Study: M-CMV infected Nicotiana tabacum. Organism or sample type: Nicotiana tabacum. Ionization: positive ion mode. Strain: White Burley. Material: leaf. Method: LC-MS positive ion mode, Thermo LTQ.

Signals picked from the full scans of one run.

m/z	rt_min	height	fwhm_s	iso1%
218.1	3.88	5.1e4	4	-
445.4	3.88	4.0e4	2	29
393.3	3.88	3.0e4	3	-
610.3	3.88	1.4e4	2	-
398.3	3.88	1.3e4	4	-
461.6	3.88	1.2e4	6	-
666.2	3.88	1.2e4	3	-
186.1	3.88	5.0e4	21	-
90.1	3.88	3.7e4	72	-
295.2	3.88	2.9e4	12	-
397.3	3.88	2.7e4	2	-
838.8	3.88	1.9e4	3	-
375.3	3.88	1.6e4	6	-
554.3	3.88	1.3e4	4	-
240.2	3.88	1.3e4	18	-
821.3	3.89	5.6e4	4	54
838.0	3.89	5.3e4	3	66
295.5	3.89	3.6e4	9	-
843.5	3.89	2.7e4	2	50
846.6	3.89	1.4e4	3	-
823.2	3.90	5.9e4	2	57
821.0	3.90	4.4e4	3	69
451.3	3.90	2.2e4	2	43
845.4	3.90	1.6e4	4	-
336.3	3.90	1.4e4	2	-
929.3	3.90	1.3e4	5	-
531.7	3.90	1.3e4	3	52
520.2	3.90	1.3e4	3	-
389.4	3.91	5.0e4	2	-
390.4	3.91	3.4e4	2	-
472.6	3.91	3.1e4	3	-
501.3	3.91	1.9e4	3	-
510.1	3.91	1.9e4	2	-
750.0	3.91	1.3e4	4	65
495.3	3.91	1.3e4	3	-
217.1	3.91	6.3e4	4	-
473.1	3.91	4.8e4	2	-
620.0	3.91	2.4e4	2	-
250.1	3.91	2.1e4	2	-
125.0	3.91	1.6e4	21	-
